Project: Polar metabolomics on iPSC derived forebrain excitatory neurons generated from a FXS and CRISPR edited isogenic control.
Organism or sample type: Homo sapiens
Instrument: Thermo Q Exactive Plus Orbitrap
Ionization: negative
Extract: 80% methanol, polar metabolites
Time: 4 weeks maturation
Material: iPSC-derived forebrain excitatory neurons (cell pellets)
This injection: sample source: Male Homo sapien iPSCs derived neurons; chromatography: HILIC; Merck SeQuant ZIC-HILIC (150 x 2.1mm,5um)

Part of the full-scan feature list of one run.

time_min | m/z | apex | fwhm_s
5.75 | 242.068 | 5.5e4 | 6
5.75 | 186.066 | 5.0e4 | 11
5.75 | 131.009 | 4.6e4 | 7
5.75 | 267.073 | 4.3e4 | 19
5.75 | 211.062 | 3.6e4 | 6
5.75 | 270.100 | 3.5e4 | 7
5.76 | 235.076 | 1.9e5 | 14
5.76 | 449.183 | 4.1e4 | 33
5.80 | 79.956 | 8.3e4 | 26
5.80 | 208.062 | 6.1e4 | 7
5.80 | 188.082 | 5.6e4 | 14
5.80 | 250.085 | 5.3e4 | 14
5.80 | 236.094 | 5.0e4 | 13
5.80 | 167.107 | 4.9e4 | 34
5.80 | 155.045 | 4.7e4 | 13
5.80 | 129.018 | 4.5e4 | 7
5.80 | 248.079 | 3.3e4 | 6
5.80 | 513.146 | 3.5e4 | 23
5.82 | 236.971 | 6.3e4 | 6
5.82 | 180.033 | 5.9e4 | 7
5.82 | 293.049 | 4.6e4 | 19
5.82 | 97.162 | 4.0e4 | 17
5.82 | 299.091 | 3.5e4 | 7
5.83 | 277.071 | 3.0e4 | 19
5.85 | 131.083 | 9.0e4 | 17
5.85 | 140.985 | 8.5e4 | 19
5.85 | 212.057 | 8.3e4 | 53
5.85 | 149.035 | 7.7e4 | 35
5.85 | 197.058 | 6.7e4 | 10
5.85 | 170.071 | 6.4e4 | 7
5.85 | 735.269 | 6.0e4 | 13
5.85 | 211.097 | 5.8e4 | 92
5.85 | 201.041 | 5.6e4 | 14
5.85 | 237.068 | 5.0e4 | 9
5.85 | 139.014 | 4.0e4 | 7
5.85 | 437.171 | 3.8e4 | 17
5.85 | 233.104 | 3.7e4 | 4
5.85 | 265.084 | 3.7e4 | 7
5.85 | 254.116 | 3.4e4 | 16
5.85 | 260.115 | 3.2e4 | 3
5.85 | 224.057 | 3.0e4 | 10
5.87 | 335.068 | 3.8e4 | 13
5.87 | 124.059 | 3.5e4 | 6
5.87 | 156.066 | 3.0e4 | 7
5.89 | 128.071 | 1.1e5 | 35
5.89 | 757.254 | 7.8e4 | 13
5.89 | 163.112 | 5.5e4 | 21
5.89 | 151.070 | 4.4e4 | 13
5.89 | 103.039 | 4.2e4 | 16
5.89 | 226.092 | 3.4e4 | 6
5.89 | 500.172 | 3.2e4 | 16
5.92 | 148.062 | 1.2e5 | 94
5.92 | 218.104 | 8.7e4 | 9
5.92 | 115.014 | 8.4e4 | 9
5.92 | 182.963 | 8.0e4 | 113
5.92 | 92.032 | 7.2e4 | 68
5.92 | 429.118 | 6.8e4 | 9
5.92 | 135.038 | 5.5e4 | 43
5.92 | 194.056 | 5.3e4 | 14
5.92 | 134.054 | 5.3e4 | 9
5.92 | 237.211 | 5.2e4 | 7
5.92 | 112.050 | 5.2e4 | 54
5.92 | 163.070 | 5.1e4 | 6
5.92 | 221.067 | 5.1e4 | 3
5.92 | 180.041 | 5.0e4 | 9
5.92 | 168.041 | 5.0e4 | 22
5.92 | 186.041 | 4.9e4 | 6
5.92 | 195.067 | 4.7e4 | 6
5.92 | 139.061 | 4.7e4 | 14
5.92 | 241.120 | 4.4e4 | 7
5.92 | 280.095 | 4.4e4 | 9
5.92 | 192.077 | 4.3e4 | 9
5.92 | 265.120 | 4.0e4 | 9
5.92 | 137.071 | 4.0e4 | 14
5.92 | 234.100 | 3.6e4 | 16
5.92 | 133.991 | 3.5e4 | 6
5.92 | 256.120 | 3.4e4 | 11
5.92 | 419.043 | 4.0e4 | 11
5.94 | 654.197 | 4.9e4 | 10
5.94 | 71.012 | 3.8e4 | 13
5.94 | 113.023 | 3.6e4 | 7
5.94 | 383.056 | 3.4e4 | 11
5.94 | 223.039 | 3.3e4 | 12
5.94 | 284.127 | 3.1e4 | 4
5.97 | 448.180 | 1.6e5 | 32
5.97 | 140.071 | 8.8e4 | 39
5.97 | 116.049 | 8.5e4 | 14
5.97 | 180.033 | 7.4e4 | 14
5.97 | 115.058 | 3.4e4 | 9
5.97 | 229.109 | 3.0e4 | 11
5.97 | 519.154 | 4.7e4 | 14
5.99 | 267.066 | 6.6e4 | 38
5.99 | 84.027 | 4.1e4 | 12
5.99 | 132.867 | 3.8e4 | 6
5.99 | 489.034 | 4.0e4 | 9
6.01 | 463.164 | 1.7e5 | 8
6.01 | 126.019 | 1.1e5 | 19
6.01 | 299.066 | 8.2e4 | 14
6.01 | 158.081 | 6.1e4 | 63
6.01 | 281.051 | 4.8e4 | 9
6.01 | 99.007 | 3.8e4 | 9
6.01 | 185.154 | 3.7e4 | 23
6.01 | 365.038 | 3.4e4 | 14
6.02 | 485.146 | 3.6e4 | 12
6.04 | 117.020 | 1.5e5 | 10
6.04 | 144.029 | 1.0e5 | 13
6.04 | 129.018 | 7.1e4 | 64
6.04 | 214.109 | 4.2e4 | 62
6.04 | 248.079 | 3.5e4 | 10
6.04 | 429.155 | 6.2e4 | 10
6.06 | 158.060 | 5.9e4 | 20
6.06 | 414.171 | 4.5e4 | 13
6.06 | 126.055 | 4.3e4 | 16
6.06 | 120.032 | 3.8e4 | 9
6.06 | 259.040 | 3.1e4 | 9
6.06 | 168.077 | 3.1e4 | 6
6.07 | 406.127 | 3.7e4 | 10
6.09 | 417.102 | 9.5e4 | 20
6.09 | 265.057 | 8.5e4 | 13
6.09 | 207.545 | 6.4e4 | 20
6.09 | 84.044 | 6.0e4 | 19
6.09 | 121.059 | 6.0e4 | 35
6.09 | 156.066 | 4.5e4 | 13
6.09 | 331.029 | 3.8e4 | 14
6.09 | 124.039 | 3.7e4 | 14
6.09 | 162.055 | 3.2e4 | 13
6.11 | 124.990 | 7.5e4 | 15
6.11 | 72.008 | 4.8e4 | 33
6.11 | 137.939 | 3.8e4 | 9
6.13 | 116.034 | 2.1e5 | 19
6.13 | 231.023 | 1.0e5 | 12
6.13 | 215.023 | 6.0e4 | 15
6.13 | 136.039 | 3.1e4 | 6
6.16 | 144.045 | 8.8e4 | 28
6.16 | 104.034 | 3.8e4 | 12
6.16 | 96.044 | 3.6e4 | 46
6.18 | 84.019 | 6.4e4 | 23
6.18 | 438.080 | 6.1e4 | 17
6.18 | 127.014 | 4.3e4 | 6
6.18 | 99.055 | 3.2e4 | 7
6.21 | 97.003 | 6.2e4 | 26
6.21 | 141.066 | 5.7e4 | 69
6.21 | 141.020 | 5.5e4 | 10
6.21 | 123.030 | 5.5e4 | 32
6.21 | 72.992 | 5.1e4 | 26
6.21 | 102.018 | 5.0e4 | 17
6.21 | 100.003 | 4.9e4 | 26
6.21 | 182.056 | 4.9e4 | 42
6.21 | 139.014 | 4.7e4 | 69
6.21 | 141.030 | 4.7e4 | 23
6.21 | 197.057 | 4.4e4 | 29
6.21 | 164.057 | 4.3e4 | 25
6.21 | 151.070 | 4.3e4 | 12
6.21 | 199.081 | 3.6e4 | 16
6.21 | 77.968 | 3.2e4 | 12
6.23 | 117.020 | 1.9e5 | 9
6.23 | 239.105 | 1.2e5 | 22
6.23 | 147.055 | 8.4e4 | 26
6.23 | 218.068 | 7.8e4 | 25
6.23 | 220.084 | 6.7e4 | 6
6.23 | 149.082 | 6.6e4 | 32
6.23 | 189.041 | 6.0e4 | 65
6.23 | 164.065 | 6.0e4 | 17
6.23 | 186.067 | 5.8e4 | 33
6.23 | 123.066 | 5.8e4 | 35
6.23 | 136.014 | 5.7e4 | 26
6.23 | 258.100 | 5.5e4 | 6
6.23 | 195.067 | 5.5e4 | 32
6.23 | 215.068 | 5.5e4 | 51
6.23 | 178.073 | 5.3e4 | 26
6.23 | 119.035 | 5.2e4 | 9
6.23 | 123.038 | 5.2e4 | 7
6.23 | 134.054 | 5.2e4 | 35
6.23 | 192.077 | 5.1e4 | 48
6.23 | 188.082 | 4.9e4 | 23
6.23 | 137.054 | 4.7e4 | 9
6.23 | 189.089 | 4.7e4 | 13
6.23 | 109.003 | 4.6e4 | 12
6.23 | 205.092 | 4.6e4 | 30
6.23 | 199.098 | 4.6e4 | 30
6.23 | 126.030 | 4.5e4 | 20
6.23 | 174.041 | 4.5e4 | 23
6.23 | 153.066 | 4.4e4 | 9
6.23 | 186.041 | 4.1e4 | 13
6.23 | 273.111 | 4.1e4 | 4
6.23 | 217.084 | 4.1e4 | 15
6.23 | 137.071 | 4.0e4 | 29
6.23 | 176.065 | 4.0e4 | 10
6.23 | 139.061 | 3.9e4 | 12
6.23 | 238.085 | 3.9e4 | 19
6.23 | 180.041 | 3.9e4 | 12
6.23 | 176.093 | 3.7e4 | 6
6.23 | 256.084 | 3.6e4 | 25
6.23 | 242.079 | 3.0e4 | 4
6.23 | 178.081 | 3.0e4 | 6
6.25 | 79.956 | 6.0e4 | 35
6.25 | 240.143 | 3.1e4 | 22
6.28 | 155.045 | 1.3e5 | 23
6.28 | 71.012 | 4.1e4 | 32
6.28 | 188.939 | 4.0e4 | 6
6.30 | 117.019 | 1.3e5 | 6
6.30 | 220.101 | 4.8e4 | 6
6.33 | 187.081 | 5.3e4 | 25
6.33 | 106.048 | 5.0e4 | 6
6.33 | 124.039 | 4.4e4 | 25
6.33 | 217.109 | 3.9e4 | 9
6.33 | 259.095 | 3.9e4 | 25
6.33 | 131.060 | 3.8e4 | 17
6.33 | 113.023 | 3.2e4 | 6
6.33 | 132.867 | 3.1e4 | 6
6.35 | 116.927 | 1.9e5 | 85
6.35 | 199.037 | 6.4e4 | 16
6.35 | 84.019 | 4.1e4 | 23
6.35 | 137.054 | 3.3e4 | 20
6.36 | 246.930 | 3.0e4 | 16
6.38 | 180.957 | 6.4e4 | 22
6.40 | 120.995 | 7.4e4 | 85
6.40 | 90.932 | 4.3e4 | 7
6.40 | 77.968 | 3.8e4 | 20
6.40 | 140.977 | 3.8e4 | 23
6.40 | 334.896 | 3.5e4 | 20
6.42 | 206.046 | 8.3e4 | 56
6.42 | 156.942 | 8.1e4 | 35
6.42 | 262.908 | 4.0e4 | 19
6.45 | 188.939 | 5.3e4 | 16
6.45 | 222.915 | 4.5e4 | 24
6.45 | 234.872 | 3.7e4 | 10
6.45 | 84.027 | 3.6e4 | 19
6.45 | 119.035 | 3.5e4 | 9
6.45 | 125.071 | 3.3e4 | 6
6.47 | 162.959 | 1.8e5 | 43
6.47 | 194.905 | 8.8e4 | 52
6.47 | 122.966 | 7.1e4 | 46
6.47 | 312.012 | 6.1e4 | 33
6.47 | 94.037 | 4.5e4 | 29
6.47 | 268.925 | 4.1e4 | 22
6.47 | 189.089 | 3.3e4 | 16
6.48 | 228.932 | 1.4e5 | 36
6.50 | 196.935 | 3.5e4 | 23
6.50 | 216.052 | 3.3e4 | 13
6.50 | 156.066 | 3.1e4 | 13
6.52 | 127.075 | 5.2e4 | 40
6.52 | 126.055 | 4.9e4 | 35
6.52 | 151.025 | 4.1e4 | 19
6.52 | 78.966 | 3.1e4 | 10
6.55 | 107.037 | 8.3e4 | 10
6.55 | 74.992 | 6.9e4 | 52
6.55 | 174.030 | 5.7e4 | 19
6.55 | 93.045 | 4.9e4 | 22
6.55 | 119.975 | 4.0e4 | 20
6.55 | 241.121 | 3.3e4 | 6
6.55 | 139.061 | 3.2e4 | 16
6.55 | 133.991 | 3.2e4 | 7
6.55 | 124.006 | 3.2e4 | 14
6.57 | 116.065 | 4.3e4 | 10
6.57 | 203.013 | 4.3e4 | 19
6.59 | 187.097 | 1.2e5 | 25
6.59 | 156.063 | 5.2e4 | 19
6.59 | 237.871 | 3.6e4 | 38
6.59 | 176.065 | 3.2e4 | 6
6.59 | 117.054 | 3.1e4 | 7
6.59 | 290.037 | 3.1e4 | 14
6.59 | 327.160 | 3.0e4 | 14
6.62 | 116.074 | 8.1e4 | 16
6.62 | 152.995 | 7.5e4 | 14
6.62 | 265.148 | 5.1e4 | 45
6.62 | 151.039 | 3.9e4 | 29
6.62 | 194.056 | 3.9e4 | 9
6.62 | 180.041 | 3.1e4 | 12
6.64 | 235.121 | 1.9e5 | 91
6.64 | 201.049 | 6.8e4 | 16
6.64 | 174.954 | 4.3e4 | 30
6.64 | 144.066 | 3.9e4 | 9
6.65 | 262.029 | 3.8e4 | 12
6.67 | 117.068 | 5.5e4 | 14
6.67 | 164.065 | 4.1e4 | 16
6.67 | 221.104 | 4.1e4 | 52
6.67 | 207.088 | 4.0e4 | 26
6.67 | 174.041 | 3.4e4 | 19
6.69 | 208.062 | 3.2e4 | 10
6.69 | 253.117 | 1.4e5 | 6
6.71 | 168.049 | 5.9e4 | 85
6.71 | 116.067 | 5.3e4 | 13
6.71 | 131.060 | 3.2e4 | 16
6.71 | 137.071 | 3.2e4 | 9
6.74 | 117.020 | 1.2e5 | 4
6.74 | 79.956 | 4.6e4 | 22
6.74 | 188.082 | 3.8e4 | 14
6.74 | 168.077 | 3.2e4 | 16
6.74 | 236.125 | 3.2e4 | 55
6.76 | 100.003 | 5.7e4 | 43
6.76 | 121.059 | 5.0e4 | 10
6.76 | 122.054 | 4.3e4 | 26
6.76 | 106.043 | 3.9e4 | 6
6.76 | 180.041 | 3.6e4 | 10
6.76 | 133.991 | 3.2e4 | 7
6.76 | 205.092 | 3.1e4 | 19
6.76 | 137.054 | 3.0e4 | 16
6.79 | 131.043 | 5.1e4 | 17
6.79 | 151.039 | 3.9e4 | 30
6.79 | 124.039 | 3.8e4 | 37
6.79 | 106.043 | 3.5e4 | 7
6.81 | 117.020 | 1.2e5 | 4
6.81 | 288.022 | 5.9e4 | 14
6.81 | 115.050 | 5.4e4 | 45
6.81 | 212.039 | 4.1e4 | 10
6.81 | 170.101 | 3.9e4 | 9
6.81 | 228.016 | 3.2e4 | 6
6.81 | 253.145 | 3.1e4 | 49
6.83 | 114.050 | 1.1e5 | 6
6.83 | 260.013 | 8.5e4 | 16
6.83 | 203.013 | 5.4e4 | 22
6.83 | 192.088 | 5.1e4 | 13
6.83 | 106.048 | 4.6e4 | 20
6.83 | 325.985 | 3.2e4 | 23
6.83 | 325.070 | 3.2e4 | 16
6.83 | 78.966 | 3.2e4 | 12
6.86 | 238.128 | 9.3e4 | 54
6.86 | 154.048 | 8.4e4 | 17
6.86 | 165.091 | 8.1e4 | 123
6.86 | 199.033 | 7.8e4 | 22
6.86 | 103.998 | 6.7e4 | 124
6.86 | 136.014 | 5.6e4 | 20
6.86 | 231.088 | 4.6e4 | 24
6.86 | 217.084 | 4.4e4 | 14
6.86 | 135.038 | 4.4e4 | 17
6.86 | 186.067 | 4.3e4 | 6
6.86 | 106.036 | 4.3e4 | 16
6.86 | 269.099 | 4.2e4 | 16
6.86 | 195.067 | 4.2e4 | 17
6.86 | 297.153 | 4.1e4 | 97
6.86 | 168.033 | 3.8e4 | 9
6.86 | 199.098 | 3.7e4 | 6
6.86 | 170.081 | 3.6e4 | 35
6.86 | 188.046 | 3.0e4 | 9
6.88 | 114.058 | 1.4e5 | 6
6.88 | 139.006 | 6.6e4 | 78
6.88 | 132.029 | 5.4e4 | 13
6.88 | 272.078 | 4.7e4 | 16
6.88 | 140.985 | 4.4e4 | 19
6.88 | 132.867 | 4.0e4 | 35
6.88 | 306.120 | 4.0e4 | 19
6.88 | 144.066 | 3.3e4 | 9
6.88 | 136.990 | 3.1e4 | 7
6.91 | 146.965 | 2.0e5 | 37
6.91 | 95.979 | 1.4e5 | 104
6.91 | 130.050 | 4.2e4 | 22
6.91 | 238.031 | 3.4e4 | 11
6.93 | 152.001 | 2.0e5 | 81
6.93 | 200.023 | 1.1e5 | 16
6.93 | 180.033 | 1.1e5 | 17
6.93 | 115.052 | 9.4e4 | 11
6.93 | 172.046 | 6.9e4 | 23
6.93 | 188.023 | 5.8e4 | 17
6.93 | 77.968 | 4.6e4 | 27
6.93 | 123.901 | 3.7e4 | 48
6.93 | 235.134 | 3.1e4 | 43
6.93 | 317.112 | 5.2e4 | 12
6.93 | 325.144 | 4.3e4 | 23
6.95 | 102.055 | 1.3e5 | 125
6.95 | 105.018 | 8.7e4 | 16
6.95 | 221.154 | 7.5e4 | 90
6.95 | 238.073 | 5.2e4 | 59
6.95 | 138.022 | 5.1e4 | 13
6.95 | 163.039 | 4.8e4 | 23
6.95 | 215.104 | 3.7e4 | 7
6.95 | 228.205 | 3.4e4 | 78
6.95 | 151.076 | 3.2e4 | 9
6.95 | 71.012 | 3.1e4 | 7
6.96 | 354.032 | 4.9e4 | 14
6.98 | 114.059 | 1.5e5 | 10
6.98 | 114.052 | 1.0e5 | 7
6.98 | 163.112 | 5.8e4 | 90
6.98 | 167.107 | 4.9e4 | 59
6.98 | 339.094 | 4.0e4 | 13
6.98 | 185.154 | 3.6e4 | 12
6.98 | 124.006 | 3.2e4 | 11
6.98 | 300.026 | 3.2e4 | 10
6.98 | 391.155 | 5.4e4 | 13
7.00 | 117.019 | 1.4e5 | 7
7.00 | 383.123 | 1.3e5 | 8
7.00 | 265.044 | 1.2e5 | 11
7.00 | 242.041 | 1.2e5 | 16
7.00 | 221.067 | 3.4e4 | 4
7.00 | 216.052 | 3.1e4 | 7
7.01 | 405.105 | 4.2e4 | 11
7.03 | 301.077 | 7.6e4 | 14
7.03 | 170.081 | 4.2e4 | 14
7.03 | 107.049 | 3.1e4 | 10
7.03 | 151.070 | 3.1e4 | 10
7.05 | 106.043 | 4.3e4 | 14
7.05 | 154.098 | 3.6e4 | 13
7.05 | 137.071 | 3.6e4 | 12
7.05 | 135.038 | 3.5e4 | 12
7.07 | 308.013 | 5.2e4 | 18
7.07 | 72.008 | 3.8e4 | 12
7.07 | 188.046 | 3.8e4 | 6
7.07 | 174.041 | 3.7e4 | 6
7.10 | 117.020 | 1.8e5 | 6
7.10 | 97.003 | 7.3e4 | 17
